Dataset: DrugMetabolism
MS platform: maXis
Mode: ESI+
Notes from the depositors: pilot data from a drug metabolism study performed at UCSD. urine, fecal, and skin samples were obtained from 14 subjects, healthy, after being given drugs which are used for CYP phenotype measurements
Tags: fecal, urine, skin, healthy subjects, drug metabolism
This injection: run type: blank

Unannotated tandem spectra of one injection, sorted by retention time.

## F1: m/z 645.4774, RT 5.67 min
87.0390/14 99.0736/8 117.0895/19 118.0916/7 137.1056/10
146.1099/8 169.0911/7 171.0121/7 175.1219/11 231.1562/9
233.1825/9 298.9876/8 333.2008/10 337.1074/100 391.3181/11
392.2912/9 552.0475/9 571.5548/7 603.0366/8 642.4050/8
643.5825/13 643.9571/19

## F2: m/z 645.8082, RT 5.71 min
81.0635/4 99.0762/5 108.0823/14 115.0718/5 117.0868/19
158.9824/4 175.1296/15 200.1171/4 232.1171/4 233.1747/9
291.2147/5 331.1175/4 337.1045/100 338.1018/7 365.2624/4
383.3739/4 391.3079/8 425.1124/4 643.4749/5 643.5919/16
643.9599/6 644.0047/5

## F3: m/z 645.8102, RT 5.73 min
99.0773/8 101.0956/6 108.0806/18 115.0687/6 117.0854/20
137.1038/22 173.1179/6 175.1329/7 195.1629/8 205.1811/8
233.1758/15 337.1048/100 338.1128/10 353.2847/6 365.1950/7
367.2684/8 444.6648/12 542.9769/6 642.7820/7 643.5889/15
643.9570/9 644.0119/8

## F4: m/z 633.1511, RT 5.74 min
101.0551/3 174.1071/4 223.0610/13 225.0386/3 234.1748/4
267.1785/4 285.0072/5 298.0821/6 299.0530/5 303.8477/3
337.1117/3 356.0728/5 357.0614/10 358.0544/3 371.1105/5
373.0977/4 374.1054/7 393.9036/3 431.0792/4 447.1168/4
629.4330/4 633.1523/100

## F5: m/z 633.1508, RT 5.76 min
81.0650/2 117.0871/2 166.1210/3 223.8839/2 224.0556/2
225.0396/3 283.2586/2 298.0874/2 299.0804/2 337.1059/3
343.0121/2 356.0760/5 357.0693/5 371.1007/5 372.0924/4
373.0970/13 395.4078/2 446.1138/3 448.1248/2 501.0427/2
601.9481/2 633.1487/100

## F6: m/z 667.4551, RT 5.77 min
117.0921/7 175.1218/8 179.0605/8 232.9554/9 248.1602/9
292.1676/8 300.0312/9 305.8725/7 306.2033/7 314.0313/10
337.1152/9 338.1102/17 351.2337/11 357.1983/9 371.8102/7
479.8916/8 574.9147/8 646.5447/9 655.1949/10 665.4021/12
665.4677/19 667.4564/100

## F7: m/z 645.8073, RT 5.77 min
108.0826/5 115.0733/8 117.0875/20 158.1025/3 175.1299/20
215.1623/3 227.1252/3 233.1712/6 291.2158/6 334.1415/3
336.7514/3 337.1032/100 391.3133/4 394.3265/4 415.3546/3
460.0143/3 484.2509/4 643.2535/4 643.4581/8 643.5902/7
643.9626/5 644.0298/4

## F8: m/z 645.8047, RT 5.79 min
87.0376/5 99.0776/9 108.0816/16 115.0709/9 117.0862/23
137.1053/16 157.1181/8 175.1316/37 204.1551/7 215.1454/4
233.1765/15 301.1667/5 325.2269/6 333.2070/5 337.1035/100
338.0929/6 368.2766/4 541.4081/4 643.4568/14 643.5897/19
643.9601/9 644.0087/6

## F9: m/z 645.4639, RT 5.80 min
81.0635/15 87.0396/22 99.0780/14 101.0950/19 108.0821/62
115.0696/14 117.0857/100 137.1039/46 166.1251/40 175.1303/51
195.1472/14 233.1725/35 291.2187/15 302.2037/12 309.2290/13
337.1036/72 349.2583/14 367.2592/14 391.3082/13 643.3439/14
643.4573/24 643.5905/34

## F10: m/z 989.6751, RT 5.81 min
133.0838/5 151.0592/5 173.1147/4 301.6917/6 304.0106/5
331.2319/4 337.1009/10 361.1884/5 483.2748/4 495.4223/4
508.7778/5 679.4809/6 735.4801/5 795.5607/5 816.6925/4
898.9732/4 985.6440/5 986.7338/8 987.2007/9 987.7286/19
987.8167/8 989.6840/100

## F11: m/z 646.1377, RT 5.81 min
87.0400/4 101.0898/4 108.0815/6 115.0710/6 117.0872/16
137.1051/4 157.1158/4 175.1323/13 176.1361/5 195.1453/7
233.1746/10 291.2208/3 337.1047/100 338.1102/3 532.3579/2
541.4016/4 554.3370/2 643.4604/12 643.5891/6 643.9548/7
644.4541/5 644.5858/6

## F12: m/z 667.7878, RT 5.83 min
121.0095/7 186.1171/5 213.7881/6 228.1941/5 305.8616/5
311.3020/6 325.2196/6 337.1268/5 338.1077/8 351.1461/5
383.2723/5 391.3054/9 431.0793/5 505.3375/8 506.2809/5
643.5854/11 644.5891/7 656.1151/5 664.4625/8 664.5578/5
665.4429/8 667.7856/100

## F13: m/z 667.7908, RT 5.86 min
115.0692/7 116.0780/8 157.1035/9 166.1257/7 186.1241/8
195.1456/8 244.1616/7 249.1554/10 251.1833/6 253.9412/8
276.2191/6 291.2180/11 331.2030/8 389.2645/8 546.3593/8
567.4588/7 621.4209/8 643.5833/17 664.4546/9 665.4864/10
666.1988/17 667.7887/100

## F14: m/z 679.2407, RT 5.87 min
244.1644/2 337.1046/51 338.1045/13 365.1353/100 366.1394/21

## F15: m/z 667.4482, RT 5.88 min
117.0887/15 142.0573/7 156.0767/6 177.1105/8 186.1255/7
241.1161/7 247.8283/13 291.2029/8 291.2216/7 311.2516/9
337.1115/14 355.1306/6 360.0196/6 409.2633/15 429.0946/7
438.2790/7 574.3839/7 601.1124/7 643.5800/15 664.4667/10
664.5869/10 667.4544/100

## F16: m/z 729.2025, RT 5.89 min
87.0374/14 117.0899/14 137.1000/20 157.1203/16 166.1267/21
175.1313/12 176.1326/12 195.8028/12 215.1475/20 224.1675/20
235.1632/11 253.1859/11 254.1746/12 273.1839/17 279.8651/14
337.1036/100 338.1031/31 413.2648/12 725.5116/17 726.0116/42
726.4894/13 727.3864/12

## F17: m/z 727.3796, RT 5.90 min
108.0833/39 117.0905/29 137.1045/16 157.1205/10 158.1270/6
166.1275/9 175.1305/12 195.1484/15 215.1434/8 233.1745/20
249.1734/6 262.1956/8 337.1037/100 338.1103/29 365.1316/7
418.2871/6 466.3638/6 473.3040/6 685.4235/9 723.4546/9
725.5057/34 725.8237/6

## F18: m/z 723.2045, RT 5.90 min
87.0377/16 99.0769/10 108.0815/15 117.0853/13 137.1030/10
157.1193/33 175.1307/45 176.1348/14 195.1530/15 215.1634/11
224.1719/10 233.1765/16 273.2119/10 291.2247/13 337.1063/100
338.1096/13 349.2540/9 365.1310/12 407.2968/14 418.7861/10
607.4017/9 668.1285/19

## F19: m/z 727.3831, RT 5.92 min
108.0803/22 115.0728/9 117.0888/13 157.1223/8 175.1349/11
186.1230/9 190.9100/6 233.1700/9 244.1619/14 255.2388/6
279.2000/8 302.2048/8 302.6995/6 337.1058/100 338.1087/22
362.9328/6 417.3558/6 426.3178/6 563.3748/6 724.4897/7
725.5139/13 725.8287/7

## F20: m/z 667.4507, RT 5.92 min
108.0821/8 173.0741/6 175.1323/15 186.1214/7 193.7693/8
250.0680/7 262.1405/8 338.0771/7 353.1489/7 409.2676/7
465.0531/8 466.9958/7 495.2672/8 505.3366/7 525.8375/7
608.7285/7 610.3929/7 652.9355/12 664.4522/8 665.4330/10
665.9341/7 667.4478/100

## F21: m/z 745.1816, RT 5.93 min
127.1429/12 240.8336/13 245.1459/14 265.1627/11 302.2057/10
309.2737/10 337.0976/16 338.1084/17 339.0865/9 355.0710/10
380.2419/20 417.7315/9 427.7925/9 435.3032/10 496.7875/9
504.8320/15 526.3599/10 583.4107/10 641.4279/11 723.2817/10
742.3226/10 745.1785/100

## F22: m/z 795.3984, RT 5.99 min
99.0738/14 101.0895/9 117.0932/12 177.1093/10 190.8958/9
233.1722/15 244.1657/11 281.2497/25 332.0650/10 337.1065/100
338.1114/43 408.2612/10 416.2818/10 455.2646/10 478.3921/10
481.3143/13 522.8380/10 557.3972/9 612.9219/9 621.3887/13
792.7022/9 793.5853/11

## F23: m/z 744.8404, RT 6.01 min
115.0674/8 117.0852/10 175.1300/12 195.8008/8 233.0820/12
233.1720/9 244.1673/10 256.1651/8 262.1104/11 290.1509/12
309.2791/9 337.1048/22 343.2320/8 380.2852/9 429.2861/8
458.3152/8 496.9736/8 554.8686/10 662.4370/8 726.7491/8
737.4927/10 744.8389/100

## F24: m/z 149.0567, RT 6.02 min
105.0284/16 107.0759/7 149.0568/100

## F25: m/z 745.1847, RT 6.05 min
100.0858/7 115.0718/10 117.0896/37 175.1308/20 194.1139/8
195.8040/8 203.0999/9 231.1015/9 244.1620/20 255.1574/8
329.1813/8 337.1123/12 389.2458/9 438.2855/13 445.2360/8
486.0334/8 495.3134/8 575.5103/8 687.4509/8 737.5067/12
743.1943/12 745.1770/100

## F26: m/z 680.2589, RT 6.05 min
337.1057/51 338.1104/5 365.1364/100 366.1392/16 367.1424/4

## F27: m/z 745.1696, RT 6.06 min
108.0823/10 117.0860/12 137.1031/11 159.1353/7 166.1243/8
175.1273/16 177.1206/7 244.1727/9 267.1705/8 305.8658/9
337.1017/7 365.1455/12 429.0842/8 438.2910/8 443.2880/9
692.7438/7 693.0630/8 732.3301/8 741.5703/7 743.2017/13
743.5549/16 745.1774/100

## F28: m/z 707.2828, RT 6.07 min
195.1478/4 225.0385/7 284.0447/4 285.0195/4 299.0688/6
327.3456/3 337.1108/4 356.0743/4 357.0622/13 358.3692/4
365.1367/100 366.1410/30 367.2351/4 372.1033/5 429.0811/4
431.0888/7 501.2528/4 703.3516/4 703.5003/4 703.9976/12
705.4261/5 705.4999/5

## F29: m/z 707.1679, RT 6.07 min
174.0658/4 175.1311/5 223.0640/8 225.0421/5 297.0978/4
337.1066/9 338.1098/5 357.0720/7 361.0322/4 365.1374/79
366.1388/18 371.1034/7 373.1019/6 374.0966/4 431.1078/4
447.1133/10 667.4837/4 703.5025/4 703.9888/10 704.0242/7
705.0068/9 707.1711/100

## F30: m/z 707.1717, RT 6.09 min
117.0856/7 175.1343/4 223.0760/4 299.0701/7 337.1096/19
341.1332/5 356.0674/5 357.0652/9 359.0788/6 365.1378/100
366.1370/38 367.1459/10 373.1003/4 446.1271/7 447.1152/10
448.1234/5 449.1072/4 703.4983/13 704.0012/14 704.4930/11
705.5243/4 707.1656/94

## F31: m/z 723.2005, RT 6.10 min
87.0365/14 99.0764/20 108.0828/38 115.0690/29 117.0870/100
137.1042/38 157.1066/12 166.1320/9 175.1306/50 204.1486/12
224.1743/11 233.1705/28 291.2169/36 337.1027/20 349.2617/16
367.2677/10 425.3007/13 483.3408/13 542.3879/9 664.4531/9
715.5272/15 721.4903/10

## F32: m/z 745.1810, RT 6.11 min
124.0541/4 173.0785/5 175.1313/4 176.1337/4 195.1495/6
218.1686/4 251.1594/6 251.1863/3 255.1857/3 293.3003/3
320.2623/4 325.2224/4 331.2309/4 337.1143/6 369.7625/3
465.7801/3 531.3682/3 540.8657/4 661.4526/4 729.4358/4
743.1977/5 745.1771/100

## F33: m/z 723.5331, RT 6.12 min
99.0769/12 101.0883/8 108.0811/59 115.0691/33 117.0866/50
118.0911/20 133.0816/17 137.1037/32 175.1313/100 204.1522/9
233.1751/56 234.1761/9 291.2124/9 337.1053/22 365.0947/8
405.2597/9 407.2926/10 425.3481/11 431.3127/9 551.4752/11
604.3253/11 717.5496/9

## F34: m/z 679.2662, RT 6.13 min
337.1052/47 338.1078/11 365.1354/100 366.1396/24 367.1388/4

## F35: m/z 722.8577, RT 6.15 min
87.0396/18 101.0939/24 108.0812/42 117.0860/100 118.0946/17
137.1020/26 166.1228/14 167.1299/12 175.1310/84 176.1855/12
213.8215/12 232.1769/12 233.1740/34 251.1856/18 262.1988/13
273.2181/11 291.2131/21 337.0992/12 379.2468/13 407.3022/17
662.1100/18 721.1486/14

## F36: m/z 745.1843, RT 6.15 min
157.1070/9 175.1368/8 186.1255/6 209.0109/6 231.1973/6
233.1914/7 239.0995/6 251.1291/6 261.1220/6 262.2014/5
289.1583/5 305.9242/6 342.7247/6 428.2738/6 438.7919/6
496.8364/8 541.4090/7 599.3105/6 621.4337/6 670.9714/7
705.4570/10 745.1741/100

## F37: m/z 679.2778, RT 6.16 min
99.0800/2 283.2664/3 337.1052/58 338.1103/14 365.1365/100
366.1382/24 367.1395/5 467.3183/4 676.8121/2

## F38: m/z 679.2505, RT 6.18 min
337.1042/55 338.1078/13 339.1122/2 365.1363/100 366.1364/19
367.1496/2 496.3299/3

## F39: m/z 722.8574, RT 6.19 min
87.0408/25 99.0755/49 101.0920/16 108.0835/29 115.0694/30
117.0867/100 137.1041/48 157.1191/41 159.1343/16 166.1254/33
175.1315/95 176.1353/27 195.1475/27 224.1681/13 233.1719/72
234.1763/30 262.1936/15 291.2141/11 292.2127/13 407.3017/15
523.3862/16 663.4590/16

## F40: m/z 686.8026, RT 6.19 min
108.0634/15 108.0796/15 117.0877/17 233.1850/15 247.8334/15
267.1761/28 272.8217/14 274.2128/16 288.9776/15 313.2102/13
320.2014/14 337.1074/35 365.1307/23 505.3380/14 554.3681/15
633.5861/28 656.3477/17 661.4324/15 666.6495/16 679.4825/16
684.6381/20 686.8069/100

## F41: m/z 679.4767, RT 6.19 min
215.1449/3 337.1065/43 338.1079/11 339.1074/3 365.1367/100
366.1038/3 366.1431/18 367.1357/2 438.2821/2

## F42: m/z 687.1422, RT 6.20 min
87.0413/11 99.0769/12 108.0850/10 163.0783/10 195.1058/10
203.0946/10 233.1706/11 337.1014/12 337.1412/10 339.1392/9
386.2211/8 421.2408/10 468.3543/10 525.8741/10 541.3970/10
663.0073/11 666.6274/9 667.6360/9 679.4248/12 680.4653/10
685.4226/13 687.1373/100

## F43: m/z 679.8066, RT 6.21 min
157.0990/2 337.1061/50 338.1066/4 365.1366/100 366.1375/21
367.1397/5 496.3233/3 677.1284/2

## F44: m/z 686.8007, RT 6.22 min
81.0250/15 119.0629/13 159.1341/15 175.0908/13 228.8239/15
285.8570/15 325.2224/22 337.1109/37 369.1412/19 373.1771/12
373.2101/13 380.7665/15 382.1491/13 444.7668/13 462.3426/12
603.5112/13 662.0712/19 679.4664/15 683.4834/13 684.4697/14
685.1280/17 686.8045/100

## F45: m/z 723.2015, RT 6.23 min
99.0758/21 101.0907/12 108.0818/65 115.0717/14 117.0881/100
137.1042/11 157.1196/19 166.1238/26 175.1335/49 195.1490/20
204.1535/17 224.1716/10 233.1710/64 262.1927/9 282.2172/10
291.2139/17 407.3082/11 541.4022/16 599.4124/8 599.4405/10
663.4550/15 685.4344/10

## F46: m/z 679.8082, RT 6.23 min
337.1039/45 338.1082/11 339.1086/2 365.1350/100 366.1382/25
389.2569/2 467.8152/2

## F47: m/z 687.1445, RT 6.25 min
99.0753/8 108.0822/16 137.1046/12 175.1309/11 231.1589/6
286.8671/11 337.0978/8 337.3106/7 338.8923/7 365.1191/8
389.2487/8 409.2654/7 467.8069/9 473.7901/6 499.6755/6
666.6456/6 679.4494/7 679.8066/6 684.1595/7 684.6203/9
685.4507/15 687.1355/100

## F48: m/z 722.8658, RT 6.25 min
87.0343/13 99.0756/34 108.0796/49 115.0724/25 117.0870/100
137.1025/9 137.1235/12 157.1234/10 166.1267/23 167.0439/9
175.1308/73 191.1263/9 193.1302/9 195.1458/11 223.0900/9
233.1731/52 291.2194/39 350.2594/10 495.2253/9 599.4235/13
600.4392/11 663.4542/20

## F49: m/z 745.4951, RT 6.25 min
117.0885/29 175.1305/7 224.1615/6 279.1825/6 281.2503/7
286.8578/18 291.2256/6 295.0696/5 337.1040/12 344.0487/5
350.2231/5 372.7633/7 415.7408/6 438.2939/9 458.3110/5
496.3272/8 577.0721/6 686.7986/5 687.1285/10 737.5016/7
743.8605/8 745.5063/100

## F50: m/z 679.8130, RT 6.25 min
273.1896/2 286.8609/3 337.1055/45 338.1046/13 339.1150/3
365.1375/100 366.1401/23 367.1446/4 371.2461/2 677.5192/2

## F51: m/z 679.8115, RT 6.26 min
99.0755/2 186.1183/2 247.8302/3 337.1060/49 338.1105/9
365.1375/100 366.1420/23 367.1434/5 380.2500/2 400.2609/2
438.2896/3 677.4868/2

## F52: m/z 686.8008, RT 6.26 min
87.0402/10 115.0715/8 123.0788/7 194.0865/8 197.1116/7
234.8298/9 239.9818/8 252.2641/8 261.1276/8 314.2030/7
337.1126/23 365.1424/12 365.3283/8 409.7710/8 492.3332/8
545.7977/8 570.1704/7 638.4274/8 643.6273/8 666.0079/7
679.4545/10 686.8013/100

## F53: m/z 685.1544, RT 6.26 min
108.0780/34 213.1289/45 233.0656/35 245.1380/37 255.2412/48
306.2072/42 337.1030/79 357.1970/36 363.9126/37 365.1423/48
366.1415/73 367.1271/47 367.1564/37 370.1531/34 425.9046/57
447.2972/49 496.3161/40 523.3785/34 584.9247/54 681.4750/87
681.9856/100 682.4779/61

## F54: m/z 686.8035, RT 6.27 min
108.0808/11 117.0855/13 166.1270/5 175.1307/10 195.1466/6
228.8145/5 233.1393/5 233.1695/6 262.1280/6 291.2171/13
337.1041/10 338.1096/6 357.7053/8 365.1378/6 395.0618/5
408.7424/5 602.9500/5 631.3409/5 657.4507/5 684.6320/6
685.1361/7 686.8042/100

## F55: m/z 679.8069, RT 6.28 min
175.1271/2 247.8318/4 313.2010/2 337.1060/54 338.1043/12
365.1353/100 366.1385/20 367.1330/2 438.2902/2 496.8375/2

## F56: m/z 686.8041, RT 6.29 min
108.0834/7 117.0864/10 157.1035/5 175.1315/15 247.8276/5
253.1895/5 321.1721/4 325.2148/5 328.1692/4 331.2084/5
337.1050/9 364.2504/6 365.1417/8 377.2158/4 380.2485/8
409.2671/5 416.2491/4 429.2406/5 496.8378/5 684.6622/4
685.1671/6 686.8040/100

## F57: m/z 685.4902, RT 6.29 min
101.0893/32 117.0857/41 166.1237/21 175.1310/23 179.1107/25
197.0722/25 207.2097/21 213.1268/27 233.1399/23 267.1777/36
300.2888/22 337.1042/100 339.1123/21 365.1380/22 367.1551/24
371.2621/28 467.3333/25 620.4077/22 640.9247/25 681.9774/60
682.4822/39 682.6401/24

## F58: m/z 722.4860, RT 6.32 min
99.0729/11 101.0901/22 108.0824/32 115.0734/26 117.0863/54
157.1196/20 175.1111/10 175.1341/100 204.1521/26 233.1724/60
291.2137/11 309.2871/10 349.2577/12 383.1564/14 495.2637/17
496.2722/23 551.3248/31 607.3921/48 663.4490/69 664.4573/43
685.4346/22 686.4391/15

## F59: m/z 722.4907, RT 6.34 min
87.0396/10 101.0888/12 108.0816/11 115.0710/25 117.0878/82
133.0808/9 137.1023/22 175.1316/62 233.1778/40 337.1088/10
349.2575/15 495.2598/33 496.2742/15 551.3293/34 552.3339/20
607.3920/41 608.3954/15 663.4521/100 664.4559/57 665.4833/9
685.4394/25 686.4334/17

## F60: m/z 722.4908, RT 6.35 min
87.0393/6 108.0823/17 117.0859/23 137.1035/10 166.1232/6
175.1325/28 233.1766/17 291.2178/5 383.1396/5 384.1550/6
439.2101/7 495.2635/30 496.2704/7 551.3261/37 552.3334/15
607.3917/51 608.3944/16 663.4564/100 664.4535/53 665.4566/10
685.4346/27 686.4321/11

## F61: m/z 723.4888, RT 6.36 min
115.0687/4 117.0863/8 166.1251/3 175.1313/13 233.1749/3
327.0800/4 383.1381/5 384.1426/3 439.2021/9 495.2651/21
496.2723/6 497.2711/4 551.3291/43 552.3310/15 607.3905/52
608.3919/18 609.4027/6 663.4551/100 664.4559/42 665.4619/14
685.4341/38 686.4351/15

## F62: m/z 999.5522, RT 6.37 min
99.0742/2 117.0890/3 159.1358/2 166.1234/2 175.1348/4
176.1339/3 195.1537/4 204.1540/3 233.1741/6 292.7271/2
337.1042/100 338.1064/20 339.1142/3 407.3034/2 685.4297/12
686.4478/6

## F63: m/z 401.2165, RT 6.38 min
135.9711/8 163.0715/27 199.0743/10 307.1773/9 347.9987/12
348.9929/8 350.9961/9 352.6812/100 353.1784/34 353.6771/21
355.2195/9 357.0078/8 359.9903/15 367.9821/12 378.0049/11
378.1996/18 378.9904/13 390.2420/10 390.7006/10 390.7301/10
399.2711/20 399.3140/60
